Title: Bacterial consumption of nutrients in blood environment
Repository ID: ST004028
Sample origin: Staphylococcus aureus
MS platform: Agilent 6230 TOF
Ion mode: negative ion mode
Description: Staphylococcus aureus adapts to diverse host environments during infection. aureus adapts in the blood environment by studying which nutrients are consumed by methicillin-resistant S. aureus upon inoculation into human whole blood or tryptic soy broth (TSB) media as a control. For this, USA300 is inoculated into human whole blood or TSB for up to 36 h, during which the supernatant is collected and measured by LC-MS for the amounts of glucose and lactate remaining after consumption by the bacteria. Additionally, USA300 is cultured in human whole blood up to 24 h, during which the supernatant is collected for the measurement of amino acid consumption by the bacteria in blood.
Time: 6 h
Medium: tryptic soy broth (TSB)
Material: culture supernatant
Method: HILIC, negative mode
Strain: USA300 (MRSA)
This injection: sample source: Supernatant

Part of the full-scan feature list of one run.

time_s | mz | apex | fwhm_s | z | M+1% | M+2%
99 | 210.956 | 7.5e4 | 7 | - | - | -
99 | 78.959 | 6.6e4 | 13 | - | - | -
99 | 412.087 | 6.2e4 | 6 | - | - | -
99 | 508.113 | 5.3e4 | 4 | - | - | -
99 | 225.007 | 5.3e4 | 10 | - | - | -
100 | 132.945 | 6.3e5 | 10 | - | - | -
100 | 194.945 | 5.8e5 | 6 | - | - | -
100 | 292.922 | 3.8e5 | 6 | - | - | -
100 | 557.132 | 3.0e5 | 6 | 1 | 23 | 11
100 | 134.939 | 2.5e5 | 10 | - | - | -
100 | 142.974 | 9.0e4 | 9 | - | - | -
100 | 261.064 | 7.8e4 | 7 | - | - | -
100 | 396.115 | 6.2e4 | 10 | - | - | -
101 | 453.031 | 1.1e5 | 6 | - | - | -
101 | 439.016 | 8.5e4 | 6 | - | - | -
101 | 1055.882 | 5.2e4 | 15 | - | - | -
102 | 355.054 | 6.7e5 | 7 | 1 | 12 | -
102 | 341.039 | 4.5e5 | 6 | 1 | 11 | -
102 | 371.024 | 1.0e5 | 7 | - | - | -
102 | 453.095 | 8.2e4 | 7 | - | - | -
102 | 263.015 | 6.9e4 | 8 | - | - | -
102 | 467.114 | 6.2e4 | 7 | - | - | -
102 | 484.098 | 6.1e4 | 8 | - | - | -
102 | 440.139 | 6.1e4 | 5 | - | - | -
102 | 459.155 | 5.9e4 | 9 | - | - | -
102 | 357.006 | 5.5e4 | 6 | - | - | -
103 | 477.210 | 7.0e4 | 8 | - | - | -
103 | 686.175 | 6.9e4 | 8 | - | - | -
104 | 501.147 | 2.7e5 | 6 | 1 | 25 | -
104 | 487.131 | 1.6e5 | 6 | 1 | 24 | -
104 | 313.018 | 1.1e5 | 4 | - | - | -
104 | 515.162 | 1.1e5 | 6 | - | - | -
104 | 427.080 | 7.1e4 | 4 | - | - | -
105 | 243.061 | 1.2e6 | 8 | 1 | 12 | 2
105 | 257.077 | 1.0e6 | 7 | 1 | 13 | 2
105 | 61.988 | 3.7e5 | 14 | - | - | -
105 | 165.039 | 2.0e5 | 9 | 1 | 7 | -
105 | 378.143 | 1.5e5 | 7 | - | - | -
105 | 588.198 | 1.1e5 | 7 | 1 | 30 | -
105 | 369.068 | 1.1e5 | 7 | - | - | -
105 | 267.073 | 8.9e4 | 6 | 1 | 13 | 38
105 | 572.219 | 6.3e4 | 6 | 1 | 31 | -
105 | 185.021 | 6.2e4 | 15 | - | - | -
105 | 463.194 | 6.1e4 | 7 | 1 | 41 | -
105 | 586.235 | 5.9e4 | 6 | 1 | 31 | -
106 | 174.837 | 1.7e5 | 8 | - | - | -
106 | 291.097 | 9.1e4 | 5 | 1 | 17 | -
106 | 345.102 | 6.8e4 | 5 | - | - | -
106 | 176.837 | 5.9e4 | 13 | - | - | -
106 | 386.118 | 5.8e4 | 6 | - | - | -
107 | 80.974 | 6.4e6 | 16 | 1 | 1 | 35
107 | 134.865 | 1.7e6 | 8 | - | - | -
107 | 955.972 | 9.1e5 | 28 | 1 | 21 | 35
107 | 399.151 | 7.8e5 | 5 | 1 | 21 | -
107 | 379.135 | 6.8e5 | 5 | 1 | 21 | -
107 | 334.116 | 3.0e5 | 7 | 1 | 21 | 37
107 | 197.806 | 1.6e5 | 8 | - | - | -
107 | 195.810 | 1.3e5 | 7 | - | - | -
107 | 528.229 | 1.1e5 | 8 | 1 | 27 | -
107 | 92.927 | 1.1e5 | 7 | - | - | -
107 | 253.058 | 9.4e4 | 6 | - | - | -
107 | 199.803 | 8.1e4 | 7 | - | - | -
107 | 94.924 | 7.6e4 | 7 | - | - | -
107 | 498.220 | 7.1e4 | 5 | - | - | -
107 | 217.079 | 5.8e4 | 6 | - | - | -
107 | 173.833 | 5.2e4 | 5 | - | - | -
108 | 235.048 | 1.9e6 | 6 | 1 | 10 | 36
108 | 132.867 | 1.5e6 | 7 | - | - | -
108 | 179.055 | 1.2e6 | 6 | 1 | 8 | 2
108 | 199.071 | 8.9e5 | 6 | 1 | 10 | -
108 | 364.127 | 7.7e5 | 6 | 1 | 25 | 38
108 | 170.832 | 7.3e5 | 3 | - | - | -
108 | 136.863 | 6.3e5 | 7 | - | - | -
108 | 168.835 | 4.9e5 | 3 | - | - | -
108 | 359.118 | 2.3e5 | 6 | 1 | 17 | -
108 | 215.032 | 2.3e5 | 6 | 1 | 8 | 39
108 | 169.833 | 1.4e5 | 9 | - | - | -
108 | 171.830 | 1.1e5 | 6 | - | - | -
108 | 167.835 | 9.3e4 | 9 | - | - | -
108 | 320.100 | 8.9e4 | 5 | - | - | -
108 | 138.859 | 8.7e4 | 7 | - | - | -
108 | 328.149 | 7.5e4 | 5 | - | - | -
108 | 602.210 | 5.9e4 | 5 | 1 | 32 | -
110 | 402.994 | 8.3e5 | 3 | - | - | -
110 | 225.006 | 5.2e5 | 4 | 1 | 9 | -
110 | 305.018 | 2.8e5 | 4 | - | - | -
110 | 291.038 | 2.1e5 | 4 | - | - | -
110 | 634.175 | 1.7e5 | 4 | - | - | -
110 | 319.043 | 1.4e5 | 4 | - | - | -
110 | 208.951 | 1.4e5 | 3 | - | - | -
110 | 549.087 | 1.4e5 | 4 | 1 | 23 | -
110 | 322.983 | 1.3e5 | 3 | - | - | -
110 | 813.255 | 1.2e5 | 4 | 1 | 42 | -
110 | 339.059 | 1.1e5 | 3 | - | - | -
110 | 110.975 | 1.1e5 | 3 | - | - | -
110 | 563.101 | 7.8e4 | 4 | - | - | -
110 | 405.069 | 7.2e4 | 3 | - | - | -
110 | 554.166 | 6.4e4 | 4 | 1 | 40 | -
110 | 900.287 | 6.3e4 | 3 | 1 | 39 | -
110 | 192.956 | 5.6e4 | 3 | - | - | -
110 | 1080.355 | 5.6e4 | 3 | - | - | -
110 | 935.339 | 5.2e4 | 3 | 1 | 42 | -
111 | 297.048 | 4.1e5 | 6 | - | - | -
111 | 341.039 | 1.6e5 | 6 | 1 | 12 | -
111 | 236.956 | 1.4e5 | 4 | - | - | -
111 | 500.971 | 1.1e5 | 4 | - | - | -
111 | 334.933 | 6.5e4 | 8 | - | - | -
111 | 484.097 | 5.5e4 | 5 | - | - | -
112 | 277.032 | 6.3e5 | 9 | 1 | 8 | 6
112 | 144.922 | 3.2e5 | 11 | 1 | 14 | 4
112 | 395.025 | 2.5e5 | 7 | - | - | -
112 | 774.330 | 1.1e5 | 11 | 1 | 44 | 12
112 | 263.016 | 5.5e4 | 9 | - | - | -
113 | 426.124 | 3.1e5 | 5 | 1 | 17 | -
113 | 872.307 | 2.5e5 | 8 | 1 | 44 | 13
113 | 524.102 | 1.5e5 | 6 | - | - | -
113 | 375.009 | 8.2e4 | 7 | 1 | 11 | -
113 | 325.042 | 6.1e4 | 5 | - | - | -
115 | 307.006 | 2.6e5 | 11 | 1 | 8 | 7
115 | 112.936 | 2.5e5 | 14 | - | - | -
116 | 327.059 | 5.8e5 | 9 | 1 | 11 | 3
116 | 425.036 | 4.7e5 | 9 | - | - | -
116 | 229.081 | 9.5e4 | 9 | 1 | 12 | -
116 | 412.104 | 7.5e4 | 8 | - | - | -
117 | 456.101 | 5.2e4 | 10 | - | - | -
118 | 293.020 | 2.9e5 | 5 | - | - | -
118 | 453.197 | 1.4e5 | 9 | 1 | 25 | 5
118 | 196.893 | 8.2e4 | 13 | - | - | -
118 | 700.171 | 8.1e4 | 15 | 1 | 27 | 11
118 | 907.404 | 5.9e4 | 7 | 1 | 46 | 16
119 | 551.176 | 1.5e6 | 10 | 1 | 26 | 6
119 | 769.110 | 1.3e5 | 13 | 1 | 25 | 8
119 | 1005.381 | 5.2e4 | 8 | 1 | 53 | 18
120 | 649.152 | 2.7e5 | 12 | 1 | 25 | 7
120 | 210.913 | 1.5e5 | 16 | - | - | -
122 | 313.043 | 3.4e5 | 14 | 1 | 12 | -
122 | 867.087 | 7.9e4 | 14 | 1 | 26 | 11
124 | 411.020 | 5.0e5 | 14 | 1 | 10 | -
126 | 508.997 | 6.3e4 | 13 | 1 | 13 | -
133 | 412.881 | 2.5e5 | 43 | 1 | 1 | -
133 | 510.858 | 2.0e5 | 35 | - | - | -
134 | 488.876 | 1.1e5 | 32 | - | - | -
134 | 610.799 | 9.8e4 | 28 | 1 | 7 | 9
135 | 512.823 | 1.2e5 | 31 | 1 | 7 | 9
135 | 452.105 | 9.0e4 | 13 | - | - | -
137 | 592.237 | 1.2e5 | 10 | 1 | 29 | 6
137 | 690.214 | 9.9e4 | 10 | 1 | 31 | 8
139 | 292.922 | 7.8e6 | 40 | - | - | -
139 | 96.969 | 1.1e6 | 77 | - | - | -
139 | 294.926 | 2.1e5 | 40 | - | - | -
139 | 196.949 | 8.1e4 | 46 | - | - | -
140 | 142.974 | 5.4e5 | 86 | - | - | -
142 | 493.169 | 1.7e5 | 11 | 1 | 22 | 5
142 | 591.146 | 1.3e5 | 10 | 1 | 23 | 7
146 | 917.401 | 6.0e4 | 14 | 1 | 50 | 15
148 | 390.899 | 9.4e5 | 35 | 1 | 1 | 4
148 | 819.424 | 5.6e4 | 14 | 1 | 48 | 14
149 | 753.234 | 1.5e5 | 20 | 1 | 33 | 10
151 | 194.945 | 4.3e6 | 43 | - | - | -
151 | 728.794 | 6.9e4 | 31 | 1 | 7 | -
152 | 78.959 | 1.9e5 | 51 | - | - | -
152 | 176.934 | 1.0e5 | 51 | - | - | -
153 | 277.032 | 8.6e5 | 12 | 1 | 8 | 3
154 | 225.060 | 1.3e5 | 13 | 1 | 9 | -
154 | 630.817 | 9.8e4 | 24 | - | - | -
155 | 414.091 | 6.0e4 | 14 | 1 | 20 | -
156 | 215.031 | 2.0e5 | 12 | 1 | 8 | 34
156 | 314.904 | 5.2e4 | 45 | - | - | -
157 | 438.031 | 1.3e5 | 15 | - | - | -
157 | 340.054 | 1.2e5 | 15 | 1 | 15 | -
157 | 307.006 | 8.2e4 | 19 | - | - | -
158 | 614.206 | 9.7e4 | 12 | 1 | 27 | 9
161 | 196.893 | 1.3e5 | 21 | - | - | -
162 | 112.936 | 2.9e5 | 40 | - | - | -
162 | 210.960 | 8.5e4 | 88 | - | - | -
163 | 452.047 | 3.3e5 | 15 | 1 | 14 | 4
164 | 132.938 | 3.1e5 | 38 | - | - | -
166 | 144.922 | 5.2e5 | 85 | 1 | 14 | -
167 | 354.069 | 4.5e5 | 19 | 1 | 14 | -
167 | 693.249 | 1.6e5 | 15 | 1 | 34 | 8
167 | 483.112 | 1.4e5 | 20 | 1 | 19 | -
167 | 425.108 | 7.5e4 | 13 | - | - | -
169 | 132.867 | 1.4e5 | 38 | - | - | -
170 | 237.983 | 5.4e5 | 115 | 1 | 11 | 10
170 | 135.970 | 4.0e5 | 113 | - | - | -
170 | 134.864 | 1.5e5 | 24 | - | - | -
172 | 191.018 | 4.9e5 | 51 | 1 | 8 | 2
172 | 292.069 | 1.4e5 | 12 | - | - | -
172 | 256.092 | 1.1e5 | 18 | 1 | 15 | -
172 | 982.990 | 7.2e4 | 136 | - | - | -
176 | 279.048 | 6.8e4 | 11 | 1 | 11 | -
177 | 667.233 | 6.5e4 | 16 | 1 | 30 | 11
178 | 1065.925 | 5.5e4 | 73 | - | - | -
179 | 217.047 | 3.2e5 | 13 | 1 | 8 | 34
179 | 569.257 | 6.8e4 | 17 | - | - | -
182 | 82.972 | 9.8e5 | 76 | - | - | -
183 | 442.016 | 1.3e5 | 18 | 1 | 15 | -
185 | 344.040 | 1.3e5 | 21 | 1 | 14 | -
189 | 80.974 | 3.1e6 | 53 | - | - | -
192 | 61.988 | 4.3e5 | 130 | - | - | -
